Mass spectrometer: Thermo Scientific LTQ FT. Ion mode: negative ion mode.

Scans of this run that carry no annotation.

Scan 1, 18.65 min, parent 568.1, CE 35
185.0		620;
206.9		1282;
218.9		474;
304.1		1371;
347.7		10000;
498.5		540;
500.5		520;
520.6		1577;
521.7		1306;
522.9		700

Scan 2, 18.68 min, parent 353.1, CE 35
135.1		120;
173.1		612;
178.9		734;
190.9		10000;
192.0		679;
293.9		107;
294.9		287

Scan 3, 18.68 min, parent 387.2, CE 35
163.0		10000;
164.0		1082;
225.2		471;
318.9		273;
341.0		868;
344.1		362;
347.8		668;
350.0		265;
369.1		2390;
370.0		365

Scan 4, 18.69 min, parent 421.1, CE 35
351.9		196;
352.9		451;
375.0		10000;
376.1		1379

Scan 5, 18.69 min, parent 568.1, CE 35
185.0		1011;
207.0		1633;
218.9		741;
304.1		1993;
347.3		734;
348.0		10000;
499.9		718;
521.0		1447;
521.7		975;
550.1		1097

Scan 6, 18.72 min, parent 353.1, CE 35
173.0		503;
179.0		629;
191.0		10000;
192.0		730;
294.9		165

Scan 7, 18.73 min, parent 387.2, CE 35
163.0		10000;
164.1		826;
224.1		528;
225.1		509;
341.1		955;
344.0		629;
347.3		426;
348.0		486;
369.2		2455;
370.1		437

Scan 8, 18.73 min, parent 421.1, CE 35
259.1		132;
352.0		174;
353.0		241;
375.0		10000;
376.0		1429

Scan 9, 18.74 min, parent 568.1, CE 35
207.1		3523;
218.9		1172;
304.1		2324;
347.3		2854;
348.0		10000;
498.9		1225;
500.8		649;
520.8		2347;
521.8		1873;
550.2		687

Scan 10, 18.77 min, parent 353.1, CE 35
173.0		417;
179.0		618;
191.0		10000;
192.1		738;
294.9		127

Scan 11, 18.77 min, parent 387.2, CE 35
163.0		10000;
164.1		996;
207.1		584;
223.1		302;
224.1		442;
341.0		762;
342.1		340;
347.8		1154;
369.1		2632;
370.1		314

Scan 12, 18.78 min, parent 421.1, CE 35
352.0		146;
353.0		251;
375.0		10000;
376.0		1571

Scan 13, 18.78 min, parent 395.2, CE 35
243.0		166;
326.9		363;
333.2		114;
336.9		102;
347.2		165;
348.0		1039;
349.1		10000;
350.1		1904;
372.5		101;
376.9		279

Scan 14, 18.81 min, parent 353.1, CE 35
173.0		426;
179.0		595;
190.9		10000;
192.1		684

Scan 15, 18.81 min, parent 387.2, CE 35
163.0		10000;
164.1		1106;
206.9		367;
224.0		269;
225.2		384;
341.0		991;
344.2		277;
347.9		891;
369.2		2277;
370.3		318

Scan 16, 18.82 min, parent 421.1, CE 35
351.8		100;
352.8		214;
375.0		10000;
376.1		1316

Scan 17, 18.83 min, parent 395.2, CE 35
290.9		127;
310.7		119;
326.8		373;
336.8		253;
348.1		988;
349.1		10000;
350.2		2028;
359.2		103;
377.1		553

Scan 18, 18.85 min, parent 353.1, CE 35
173.0		499;
179.1		657;
191.0		10000;
192.0		677;
295.0		109

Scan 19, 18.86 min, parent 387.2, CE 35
163.1		10000;
164.1		1202;
224.1		231;
225.0		265;
340.9		822;
343.0		229;
344.1		399;
347.7		940;
369.1		1798;
370.2		422

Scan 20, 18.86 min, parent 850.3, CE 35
325.1		2671;
385.0		10000;
427.1		3499;
469.0		2966;
486.9		4097;
546.9		3616;
589.1		2747;
631.0		2573;
648.9		4490;
708.9		6660

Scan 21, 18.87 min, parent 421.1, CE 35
352.8		212;
375.0		10000;
376.0		1305

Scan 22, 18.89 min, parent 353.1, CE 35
173.0		375;
179.0		661;
190.9		10000;
192.0		706

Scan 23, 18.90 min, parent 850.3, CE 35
325.0		3252;
385.0		10000;
427.1		2297;
468.9		3235;
487.0		3867;
546.8		4124;
589.1		3206;
631.2		2338;
649.0		5088;
709.0		8350

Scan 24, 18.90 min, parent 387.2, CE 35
162.5		304;
163.1		10000;
164.1		1060;
207.0		674;
224.1		519;
225.0		299;
341.0		903;
344.1		431;
347.9		1056;
369.0		1931

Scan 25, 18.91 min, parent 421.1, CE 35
353.0		143;
375.0		10000;
376.0		1299

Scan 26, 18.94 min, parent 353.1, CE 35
173.0		394;
179.0		631;
191.0		10000;
192.0		656;
295.0		106

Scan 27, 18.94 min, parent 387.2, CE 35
163.1		10000;
164.1		1293;
207.0		376;
209.0		380;
224.0		566;
341.0		1622;
344.0		593;
347.9		981;
369.0		2042;
370.1		395

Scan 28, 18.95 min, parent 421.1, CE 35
352.9		197;
375.0		10000;
375.9		1475

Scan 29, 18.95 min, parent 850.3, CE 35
295.1		2505;
385.0		10000;
386.1		2179;
427.1		2717;
468.9		2439;
486.9		2637;
649.1		3354;
709.0		5576;
710.1		2131;
771.0		2107

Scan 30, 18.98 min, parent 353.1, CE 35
173.0		328;
179.0		529;
191.0		10000;
191.9		615

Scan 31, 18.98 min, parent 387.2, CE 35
163.0		10000;
164.0		922;
207.0		617;
224.1		718;
225.1		404;
340.9		613;
342.8		375;
343.9		586;
348.0		1295;
369.2		2279

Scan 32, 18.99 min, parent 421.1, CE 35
352.9		128;
375.0		10000;
376.0		1191

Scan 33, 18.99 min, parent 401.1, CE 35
193.0		937;
220.9		139;
239.0		728;
333.0		174;
355.0		10000;
356.0		917

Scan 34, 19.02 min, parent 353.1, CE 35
173.1		289;
179.0		574;
191.0		10000;
192.0		641

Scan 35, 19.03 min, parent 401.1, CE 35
193.1		878;
221.0		159;
239.0		784;
332.7		141;
355.0		10000;
356.0		891

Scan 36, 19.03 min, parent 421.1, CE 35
352.8		155;
375.0		10000;
376.0		1376

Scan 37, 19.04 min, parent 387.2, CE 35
163.0		10000;
164.0		1711;
207.2		878;
224.1		1085;
341.0		1533;
344.0		1125;
348.0		1333;
348.9		671;
369.2		2573;
370.2		875

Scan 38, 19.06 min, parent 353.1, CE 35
173.0		272;
179.0		526;
191.0		10000;
192.0		665

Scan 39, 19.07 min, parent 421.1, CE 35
353.0		188;
375.0		10000;
376.1		1284

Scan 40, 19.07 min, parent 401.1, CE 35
193.0		1317;
220.8		217;
239.0		1020;
332.9		144;
355.0		10000;
355.9		856

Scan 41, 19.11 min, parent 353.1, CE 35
173.0		261;
179.0		525;
191.0		10000;
192.1		729

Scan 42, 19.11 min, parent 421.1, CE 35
352.0		117;
352.9		118;
375.0		10000;
376.0		1096

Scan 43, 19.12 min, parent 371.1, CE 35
163.0		957;
235.9		217;
282.9		144;
286.9		686;
324.0		195;
324.9		10000;
325.9		428;
326.9		158;
328.0		109

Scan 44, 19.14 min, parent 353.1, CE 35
173.0		211;
179.0		485;
191.0		10000;
192.0		627

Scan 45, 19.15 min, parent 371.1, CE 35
163.0		696;
236.0		102;
283.1		137;
286.9		500;
325.0		10000;
326.0		380;
327.0		120

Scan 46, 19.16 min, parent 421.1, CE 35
352.9		177;
375.1		10000;
376.0		1113

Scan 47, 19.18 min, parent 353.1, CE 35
173.1		173;
179.0		461;
191.0		10000;
192.0		676

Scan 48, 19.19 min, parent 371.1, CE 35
163.0		688;
287.0		286;
324.1		110;
325.0		10000;
325.9		175

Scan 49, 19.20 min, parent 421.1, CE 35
375.0		10000;
376.0		1124

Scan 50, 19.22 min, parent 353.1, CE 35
173.0		168;
179.0		528;
191.0		10000;
192.0		710

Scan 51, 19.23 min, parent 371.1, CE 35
162.9		923;
286.8		239;
324.9		10000;
326.0		199

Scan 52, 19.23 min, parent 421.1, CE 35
352.9		113;
375.0		10000;
376.0		1475

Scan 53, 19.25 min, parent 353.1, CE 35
173.1		214;
179.0		445;
191.0		10000;
192.0		742

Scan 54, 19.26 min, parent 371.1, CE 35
163.0		912;
209.0		108;
286.8		351;
324.9		10000;
326.1		177

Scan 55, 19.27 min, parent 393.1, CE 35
163.0		116;
185.0		1127;
346.9		10000;
348.1		1819

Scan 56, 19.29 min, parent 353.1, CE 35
173.1		133;
179.0		442;
191.0		10000;
192.0		710

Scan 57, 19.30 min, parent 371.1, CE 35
163.0		898;
209.0		122;
287.0		163;
325.0		10000;
325.9		235

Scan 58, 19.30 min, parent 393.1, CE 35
179.1		107;
185.0		1136;
324.8		114;
347.0		10000;
348.1		1403

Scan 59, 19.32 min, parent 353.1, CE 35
173.0		154;
179.0		420;
191.0		10000;
192.0		769

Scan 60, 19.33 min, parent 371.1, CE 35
163.1		758;
209.0		135;
286.8		227;
324.9		10000;
326.0		263
